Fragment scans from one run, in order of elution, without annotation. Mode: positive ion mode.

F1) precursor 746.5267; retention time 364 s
117.0880  57
157.1028  39
175.1313  56
186.1228  100
215.1438  66
233.1741  43
244.1657  78
273.1853  70
302.2086  38
389.2536  43
447.2930  52
505.3342  39
679.4583  34
744.8449  67

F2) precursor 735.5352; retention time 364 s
99.0776  26
108.0822  54
115.0721  33
117.0877  80
137.1046  63
157.1196  26
166.1263  52
175.1318  98
195.1482  24
204.1532  49
233.1746  100
262.1960  35
291.2159  38
733.5422  47

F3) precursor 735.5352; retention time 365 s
87.0400  21
99.0759  22
108.0824  67
115.0727  34
117.0880  85
137.1044  59
157.1199  27
166.1265  47
175.1311  100
195.1486  22
204.1528  55
233.1752  98
262.1975  39
291.2174  46

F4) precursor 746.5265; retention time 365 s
117.0879  61
175.1315  49
186.1229  100
215.1444  86
233.1742  43
244.1660  68
273.1869  57
302.2088  35
389.2512  39
447.2918  46
505.3330  37
563.3767  34
679.4594  41
744.8432  38

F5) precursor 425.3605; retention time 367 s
175.1095  1
180.9882  1
393.3512  1
411.3611  2
425.3606  100

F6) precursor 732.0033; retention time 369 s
87.0400  29
108.0822  62
115.0715  30
117.0878  100
137.1044  49
157.1198  31
166.1275  54
175.1323  85
186.1230  31
195.1507  37
215.1470  29
224.1679  23
233.1760  51
447.2909  24

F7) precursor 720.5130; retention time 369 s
87.0392  29
99.0768  28
101.0930  17
108.0829  49
115.0730  23
117.0883  100
137.1055  29
157.1196  16
166.1267  29
175.1319  76
195.1474  23
204.1530  13
233.1743  53
291.2152  20

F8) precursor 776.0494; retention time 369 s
117.0884  96
133.0830  36
157.1005  41
175.1303  83
186.1236  100
215.1402  49
244.1648  55
273.1875  65
389.2551  44
447.2927  42
505.3372  33
563.3774  33
621.4336  33
737.4995  53

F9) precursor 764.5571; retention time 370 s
99.0781  23
108.0836  29
115.0725  27
117.0886  100
137.1047  29
157.1226  33
159.1356  19
166.1265  53
175.1325  94
204.1545  61
233.1742  100
262.1938  42
291.2151  54
320.2399  25

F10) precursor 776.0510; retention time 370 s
117.0874  84
157.1187  45
185.1161  42
186.1236  73
215.1419  65
233.1733  79
244.1648  100
273.1871  89
302.2110  72
331.2271  43
389.2538  73
447.3015  62
505.3357  44
563.3784  44

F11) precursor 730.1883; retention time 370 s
87.0404  57
99.0783  44
108.0826  71
117.0876  100
137.1042  41
166.1263  75
175.1329  100
186.1239  61
195.1485  44
215.1455  48
233.1747  74
273.1913  43
505.3351  42
647.4734  84

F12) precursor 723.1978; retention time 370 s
87.0400  26
99.0767  20
101.0926  13
108.0823  48
115.0724  29
117.0879  100
137.1046  28
157.1208  33
166.1258  38
175.1317  93
195.1471  22
233.1747  50
291.2178  16
647.4666  16

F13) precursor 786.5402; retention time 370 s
186.1236  3
227.1282  2
337.1086  2
365.1332  8
447.2971  3
691.5023  3
775.5337  2
782.6093  4
783.4922  3
783.5977  8
784.0558  6
784.5117  2
784.6013  7
786.5388  100

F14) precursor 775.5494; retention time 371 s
99.0780  47
117.0880  78
157.0993  47
175.1321  72
186.1224  100
215.1447  68
233.1749  38
244.1641  87
273.1875  62
389.2551  59
447.2927  42
505.3350  54
563.3751  51
621.4174  53

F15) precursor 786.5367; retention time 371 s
117.0847  2
215.1432  2
244.1633  4
273.1883  3
365.1362  4
563.3780  2
588.5338  2
691.4938  3
782.6237  5
783.4973  3
783.5939  6
784.0529  5
784.5629  8
786.5386  100

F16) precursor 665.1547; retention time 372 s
87.0398  24
99.0761  35
101.0931  14
108.0826  57
115.0726  29
117.0877  100
137.1042  48
157.1194  14
166.1260  41
175.1310  79
233.1744  41
291.2188  15
663.4587  30
663.5597  20

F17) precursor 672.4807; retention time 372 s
81.0267  41
115.0730  33
117.0871  72
137.1044  52
166.1259  22
175.1336  100
186.1221  27
195.1480  47
195.8044  37
224.1704  28
233.1767  26
234.8327  23
244.1645  30
563.3758  23

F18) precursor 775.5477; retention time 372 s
101.0921  35
117.0885  67
175.1318  61
186.1221  100
215.1435  74
233.1736  38
244.1645  63
273.1861  92
302.2073  46
389.2530  50
447.2958  46
505.3338  37
621.4211  42
679.4595  34

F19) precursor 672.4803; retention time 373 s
108.0829  58
115.0719  39
117.0868  61
137.1031  61
157.1010  36
157.1208  50
166.1246  49
175.1318  100
186.1258  50
195.1456  46
233.1732  62
302.2061  52
389.2502  45
669.5020  33

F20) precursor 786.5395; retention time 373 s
117.0889  1
175.1328  1
186.1216  1
215.1433  2
302.2094  1
447.2899  1
505.3329  1
563.3757  1
679.4580  1
783.5587  2
783.5963  2
784.0597  6
784.5641  4
786.5380  100

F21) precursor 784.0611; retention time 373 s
117.0885  26
175.1317  46
186.1231  41
215.1432  25
233.1764  23
273.1850  46
365.1342  30
447.2885  27
505.3300  40
563.3644  23
621.4201  26
775.5545  26
781.6181  100
784.0580  61

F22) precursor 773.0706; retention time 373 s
99.0763  43
115.0721  48
117.0882  88
175.1319  64
186.1229  100
215.1448  98
233.1749  49
244.1648  77
273.1870  82
302.2081  55
447.2946  57
505.3354  51
563.3754  50
771.5135  49

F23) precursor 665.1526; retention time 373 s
99.0771  29
108.0821  68
115.0711  21
117.0879  84
137.1035  55
157.1189  20
166.1264  28
175.1315  100
233.1715  49
291.2173  26
357.2664  24
662.4592  18
663.4595  28
663.5286  31

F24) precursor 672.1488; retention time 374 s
81.0283  31
99.0762  31
108.0821  100
117.0869  66
137.1031  86
166.1270  59
175.1322  56
195.1484  62
195.8019  43
215.1483  50
233.1716  72
273.1912  49
302.2084  34
447.2913  45

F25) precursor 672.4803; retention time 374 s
99.0761  30
108.0819  100
117.0892  76
137.1033  33
157.1216  30
166.1259  41
175.1325  65
186.1242  34
195.1485  38
195.8024  30
215.1511  24
233.1761  25
244.1662  29
505.3339  24

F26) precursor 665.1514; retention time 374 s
99.0767  22
108.0813  61
115.0719  21
117.0884  99
137.1056  33
157.1200  36
166.1255  36
175.1327  100
233.1758  50
291.2186  29
357.2600  33
663.4325  36
663.4757  30
663.5493  28

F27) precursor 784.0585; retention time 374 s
101.0926  18
117.0888  50
157.1208  21
186.1249  26
233.1729  23
244.1660  33
302.2073  26
331.2307  19
365.1368  27
505.3328  31
563.3702  19
679.4636  20
781.6147  100
784.0613  85

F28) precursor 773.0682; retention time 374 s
117.0879  73
157.1012  47
186.1232  100
215.1447  68
244.1669  71
273.1861  56
302.2085  50
389.2520  49
447.2940  56
505.3366  43
563.3788  42
621.4185  46
679.4595  40
771.5129  67

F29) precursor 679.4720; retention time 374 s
186.1233  13
244.1658  12
267.1808  8
273.1872  9
302.2079  6
337.1017  41
338.1134  13
365.1361  100
366.1382  35
409.2709  7
438.2898  8
467.8090  8
496.3262  8
603.4073  7

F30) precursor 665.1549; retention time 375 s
87.0402  27
99.0768  33
101.0926  22
108.0823  64
115.0729  26
117.0872  100
137.1051  31
166.1263  36
175.1324  98
204.1531  26
233.1738  64
291.2191  32
663.4539  24
663.5456  24

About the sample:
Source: Homo sapiens
Mass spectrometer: maXis
This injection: clinical group: healthy; material: skin
Study: DrugMetabolism
Tags: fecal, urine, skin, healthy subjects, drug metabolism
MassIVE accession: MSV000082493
